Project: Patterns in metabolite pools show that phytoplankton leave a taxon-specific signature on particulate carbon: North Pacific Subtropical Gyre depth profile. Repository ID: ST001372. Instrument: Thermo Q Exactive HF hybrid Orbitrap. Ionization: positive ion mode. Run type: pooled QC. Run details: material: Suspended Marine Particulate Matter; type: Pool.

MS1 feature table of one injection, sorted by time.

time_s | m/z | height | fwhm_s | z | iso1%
249 | 112.967 | 7.8e4 | 483 | - | -
251 | 186.956 | 4.5e4 | 320 | - | -
251 | 507.208 | 2.2e4 | 11 | - | -
251 | 320.724 | 5.7e4 | 4 | 2 | 53
252 | 158.003 | 3.3e4 | 251 | - | -
253 | 195.123 | 8.3e4 | 14 | - | -
253 | 216.095 | 6.4e4 | 22 | - | -
253 | 272.186 | 1.9e4 | 3 | - | -
254 | 405.135 | 1.1e5 | 3 | - | -
254 | 384.162 | 7.3e4 | 3 | - | -
254 | 252.080 | 4.6e4 | 2 | - | -
254 | 231.567 | 3.9e4 | 2 | - | -
255 | 382.150 | 5.3e4 | 3 | - | -
255 | 377.146 | 3.1e4 | 2 | - | -
255 | 443.249 | 2.1e5 | 2 | 1 | 19
255 | 465.231 | 2.1e5 | 2 | 1 | 19
255 | 488.307 | 1.5e5 | 3 | 1 | 24
255 | 99.014 | 2.1e4 | 5 | - | -
256 | 153.055 | 9.7e4 | 4 | - | -
256 | 468.245 | 4.1e4 | 3 | - | -
260 | 141.984 | 2.7e4 | 60 | - | -
260 | 99.014 | 2.2e4 | 5 | - | -
261 | 370.208 | 4.5e4 | 3 | - | -
261 | 394.208 | 2.5e4 | 2 | - | -
261 | 479.211 | 2.0e4 | 2 | - | -
261 | 474.255 | 1.9e4 | 2 | - | -
261 | 375.163 | 1.8e4 | 2 | - | -
261 | 371.132 | 3.7e4 | 3 | - | -
262 | 405.176 | 6.5e4 | 5 | 1 | 24
263 | 99.081 | 1.9e5 | 74 | - | -
264 | 496.223 | 3.8e4 | 2 | 2 | 54
264 | 141.984 | 2.5e4 | 4 | - | -
264 | 433.169 | 1.7e4 | 2 | - | -
265 | 428.213 | 1.9e4 | 2 | - | -
265 | 447.184 | 4.7e4 | 2 | - | -
265 | 470.260 | 2.3e4 | 3 | - | -
266 | 260.128 | 6.0e4 | 3 | - | -
267 | 99.014 | 2.0e4 | 2 | - | -
268 | 195.123 | 7.2e4 | 5 | - | -
268 | 348.156 | 3.8e4 | 3 | - | -
269 | 141.984 | 2.2e4 | 4 | - | -
269 | 99.014 | 2.1e4 | 3 | - | -
270 | 288.182 | 2.8e4 | 3 | - | -
272 | 107.050 | 2.3e4 | 9 | - | -
272 | 422.239 | 7.9e4 | 4 | 1 | 24
272 | 359.170 | 7.0e4 | 4 | 1 | 18
272 | 456.163 | 5.7e4 | 3 | - | -
272 | 301.128 | 2.9e4 | 4 | - | -
273 | 195.123 | 7.6e4 | 6 | - | -
273 | 141.983 | 1.9e4 | 2 | - | -
274 | 442.590 | 3.3e4 | 2 | 3 | 76
275 | 340.260 | 3.6e4 | 3 | - | -
276 | 99.045 | 2.3e5 | 3 | - | -
276 | 216.096 | 5.8e4 | 21 | - | -
276 | 180.054 | 4.4e4 | 3 | - | -
276 | 303.144 | 3.8e4 | 3 | - | -
276 | 364.197 | 2.8e4 | 3 | - | -
276 | 382.207 | 2.1e4 | 3 | - | -
276 | 359.110 | 1.7e4 | 2 | - | -
276 | 401.179 | 5.6e4 | 2 | 1 | 26
276 | 396.223 | 3.4e4 | 2 | - | -
276 | 141.984 | 2.9e4 | 3 | - | -
276 | 361.186 | 2.4e4 | 2 | - | -
276 | 183.989 | 1.8e4 | 25 | - | -
276 | 195.123 | 6.4e4 | 2 | - | -
276 | 424.254 | 2.1e4 | 2 | - | -
276 | 359.208 | 1.9e4 | 2 | - | -
277 | 214.115 | 2.5e4 | 12 | - | -
277 | 216.096 | 5.5e4 | 13 | - | -
277 | 141.983 | 2.4e4 | 2 | - | -
277 | 344.255 | 1.9e4 | 3 | - | -
278 | 419.190 | 1.9e4 | 2 | - | -
278 | 195.123 | 5.7e4 | 2 | - | -
278 | 345.152 | 2.5e4 | 3 | - | -
278 | 340.197 | 2.2e4 | 2 | - | -
279 | 99.014 | 2.4e4 | 2 | - | -
280 | 447.246 | 2.2e4 | 2 | - | -
280 | 542.294 | 2.8e4 | 2 | 2 | 56
280 | 489.197 | 2.6e4 | 5 | - | -
280 | 141.983 | 1.9e4 | 3 | - | -
281 | 195.123 | 5.0e4 | 2 | - | -
281 | 99.014 | 2.1e4 | 3 | - | -
282 | 234.093 | 5.2e4 | 3 | - | -
282 | 467.179 | 2.7e4 | 3 | - | -
283 | 488.271 | 2.7e4 | 3 | - | -
283 | 141.984 | 2.0e4 | 4 | - | -
283 | 403.730 | 2.0e4 | 2 | - | -
283 | 493.226 | 1.7e4 | 2 | - | -
285 | 197.117 | 4.7e4 | 3 | - | -
285 | 111.021 | 1.6e5 | 73 | - | -
285 | 156.991 | 8.2e4 | 79 | - | -
285 | 313.126 | 6.9e4 | 2 | - | -
285 | 216.096 | 5.4e4 | 14 | - | -
285 | 99.532 | 3.8e4 | 150 | - | -
285 | 336.202 | 3.5e4 | 2 | - | -
285 | 364.233 | 2.6e4 | 2 | - | -
285 | 308.171 | 2.0e4 | 2 | - | -
286 | 99.014 | 2.3e4 | 4 | - | -
286 | 426.709 | 1.9e4 | 2 | - | -
287 | 599.808 | 2.3e4 | 2 | 2 | 40
